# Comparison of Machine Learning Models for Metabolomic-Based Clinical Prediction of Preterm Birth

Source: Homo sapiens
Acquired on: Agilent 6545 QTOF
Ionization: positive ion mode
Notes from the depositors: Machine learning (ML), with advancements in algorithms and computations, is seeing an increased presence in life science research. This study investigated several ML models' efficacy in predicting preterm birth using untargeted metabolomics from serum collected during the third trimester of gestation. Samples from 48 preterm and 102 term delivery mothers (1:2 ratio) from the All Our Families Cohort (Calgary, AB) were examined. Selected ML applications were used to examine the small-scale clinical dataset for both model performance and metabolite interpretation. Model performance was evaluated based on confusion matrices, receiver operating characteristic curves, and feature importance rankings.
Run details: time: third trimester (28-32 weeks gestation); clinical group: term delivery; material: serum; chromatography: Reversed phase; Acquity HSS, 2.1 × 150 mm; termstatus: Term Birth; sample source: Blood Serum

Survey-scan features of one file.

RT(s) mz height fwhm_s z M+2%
289 698.404 6.5e2 12 - -
289 112.533 4.4e2 3 - -
289 406.260 4.3e2 9 - -
289 514.306 3.9e2 4 - -
289 197.078 1.9e3 4 - -
289 219.099 6.9e2 4 - -
289 260.139 5.8e2 3 - -
289 181.084 2.4e3 7 - -
289 165.089 1.6e3 3 - -
289 122.058 1.1e3 4 - -
290 272.185 1.8e3 3 - -
290 270.138 6.2e2 6 - -
290 676.669 5.5e2 3 3 -
290 318.164 1.5e3 3 2 -
290 580.345 7.3e2 4 1 -
290 698.904 5.2e2 12 2 -
290 429.268 4.1e2 3 - -
290 421.239 2.4e3 5 1 -
290 613.339 2.1e3 3 1 -
290 215.126 7.6e2 6 - -
290 203.067 6.5e2 7 - -
290 973.565 4.6e2 22 - -
290 453.342 4.5e2 2 - -
290 956.556 4.1e2 19 - -
290 273.070 4.1e2 2 - -
290 263.125 4.0e2 6 - -
291 194.115 1.7e3 12 - -
291 191.068 1.5e3 4 - -
291 886.010 8.4e2 12 - -
291 753.937 6.5e2 11 - -
291 233.115 6.2e2 7 - -
291 95.086 5.2e2 8 - -
291 951.551 5.1e2 13 - -
291 894.514 4.7e2 18 - -
291 297.180 1.9e3 3 1 -
291 483.275 1.1e3 12 2 -
291 997.580 8.0e2 11 - -
291 893.518 5.2e2 22 - -
291 472.283 4.9e2 16 - -
291 180.045 4.4e2 3 - -
291 972.560 4.1e2 17 - -
291 957.572 1.5e3 17 1 -
291 941.544 9.4e2 14 2 -
291 461.293 6.9e2 13 - -
291 837.483 5.4e2 16 - -
291 455.262 4.7e2 3 - -
291 223.130 4.1e2 3 - -
292 846.506 2.1e3 18 - -
292 273.130 1.1e3 4 - -
292 950.549 8.0e2 12 2 -
292 900.529 6.3e2 17 - -
292 733.423 5.2e2 21 - -
292 201.112 5.0e2 3 - -
292 788.465 1.2e3 15 - -
292 247.055 9.1e2 5 - -
292 200.060 6.0e2 3 - -
292 754.439 5.4e2 12 - -
292 902.523 4.3e2 14 - -
292 893.017 3.9e2 13 - -
292 594.844 9.3e2 16 2 -
292 98.044 8.2e2 3 - -
292 185.117 4.2e2 8 - -
292 837.985 4.1e2 19 - -
292 497.271 3.9e2 5 - -
293 847.508 1.0e3 18 - -
293 271.060 8.0e2 3 - -
293 98.975 6.7e2 3 - -
293 372.225 8.1e2 3 - -
293 997.079 6.1e2 11 - -
293 949.548 4.4e2 20 - -
293 461.794 4.3e2 11 - -
293 352.165 7.3e2 3 - -
293 516.827 5.4e2 13 - -
294 140.107 1.1e3 3 - -
294 317.156 7.7e2 10 - -
294 360.175 4.3e2 3 - -
294 901.523 4.1e2 18 2 -
294 153.055 9.7e2 4 - -
294 162.089 8.7e2 3 - -
294 594.344 1.5e3 15 - -
294 809.471 6.7e2 13 2 -
294 123.091 5.9e2 5 - -
294 921.542 4.2e2 10 - -
294 281.185 4.1e2 2 - -
294 948.550 4.1e2 19 - -
295 649.877 1.2e3 15 2 -
295 538.809 1.2e3 15 2 -
295 167.107 7.3e2 6 - -
295 703.413 6.9e2 12 - -
295 998.081 5.4e2 11 - -
295 639.387 3.9e2 15 - -
295 233.079 2.7e3 3 1 -
295 483.286 7.2e2 3 - -
295 527.817 5.8e2 12 - -
295 865.004 4.8e2 12 1 -
295 588.407 4.8e2 3 - -
295 583.351 4.7e2 16 2 -
295 601.350 4.0e2 13 - -
296 899.533 7.1e2 16 - -
296 199.094 2.4e3 4 - -
296 221.078 1.6e3 4 - -
296 199.131 6.0e2 4 - -
296 182.087 5.0e2 9 - -
296 657.370 8.3e2 3 - -
296 920.538 5.3e2 16 - -
296 844.490 3.9e2 22 - -
297 340.177 1.8e3 3 2 -
297 247.093 4.8e2 4 - -
297 528.319 4.0e2 15 - -
297 873.511 3.9e2 4 - -
297 705.412 1.5e3 14 - -
297 329.156 1.3e3 4 - -
297 186.112 5.0e2 3 - -
297 814.481 4.6e2 17 1 -
297 329.185 4.4e2 3 - -
298 490.321 1.6e3 3 1 -
298 265.104 1.2e3 6 - -
298 288.033 1.1e3 4 - -
298 256.123 4.8e2 6 - -
298 253.038 4.5e2 3 - -
298 178.087 4.3e2 2 - -
298 949.052 4.0e2 13 - -
298 169.086 2.6e3 4 - -
298 124.534 8.6e2 4 - -
298 183.101 8.0e2 5 - -
298 140.095 2.0e3 3 - -
298 465.266 1.1e3 6 - -
298 238.143 6.7e2 4 - -
298 865.505 5.6e2 13 - -
298 359.167 4.8e2 3 - -
298 111.044 4.6e2 3 - -
298 921.039 4.4e2 12 - -
298 435.218 4.4e2 5 - -
298 627.894 4.0e2 13 - -
298 121.089 4.0e2 2 - -
299 279.181 2.8e3 3 1 -
299 210.110 8.7e2 3 - -
299 572.360 5.4e2 13 - -
299 650.879 4.9e2 15 - -
299 251.088 4.0e2 4 - -
299 140.596 3.9e2 2 - -
299 165.089 1.3e3 7 - -
299 705.912 1.0e3 15 2 -
299 382.188 4.3e2 2 - -
300 760.945 1.4e3 14 - -
300 196.094 7.5e2 5 - -
300 323.123 3.9e2 2 - -
300 207.099 2.3e3 4 - -
300 271.115 1.6e3 6 - -
300 636.371 6.0e2 20 - -
300 275.125 5.5e2 8 - -
301 816.480 1.4e3 15 1 -
301 231.122 4.3e2 3 - -
301 175.073 1.3e3 3 - -
301 281.099 9.8e2 4 - -
301 691.412 5.0e2 22 - -
301 109.101 2.5e3 3 - -
301 873.016 7.9e2 12 2 -
301 761.947 6.8e2 12 2 -
301 372.225 6.6e2 3 - -
301 131.001 4.4e2 10 - -
302 219.062 8.3e2 4 - -
302 138.530 4.5e2 2 - -
302 694.418 4.0e2 6 - -
302 362.190 1.6e3 3 2 -
302 761.447 1.5e3 15 1 -
302 816.981 1.2e3 13 - -
302 768.453 4.7e2 17 1 -
302 701.393 4.7e2 3 - -
302 105.033 1.2e3 3 - -
302 125.541 7.1e2 3 - -
302 712.419 5.2e2 18 - -
302 858.504 4.1e2 20 - -
302 925.548 3.9e2 15 - -
303 153.091 2.2e3 4 - -
303 171.101 1.1e3 8 - -
303 155.070 7.0e2 5 - -
303 188.128 6.6e2 4 - -
303 123.091 5.3e2 7 - -
303 167.038 4.8e2 2 - -
303 257.099 8.4e2 4 - -
303 215.127 8.1e2 5 - -
303 114.091 6.1e2 3 - -
303 181.084 4.3e2 5 - -
303 208.065 3.9e2 2 - -
303 872.013 1.1e3 12 - -
303 361.182 7.6e2 8 - -
303 747.438 4.2e2 24 - -
304 767.952 4.6e2 14 - -
304 802.478 4.4e2 19 1 -
304 392.232 7.7e2 7 - -
304 219.099 1.7e3 3 - -
304 879.019 4.7e2 15 - -
304 404.201 4.1e2 3 - -
304 880.514 3.9e2 22 - -
304 594.355 3.9e2 2 - -
305 199.094 2.3e3 3 - -
305 928.549 8.4e2 14 - -
305 872.514 1.4e3 13 - -
305 158.063 3.9e2 3 - -
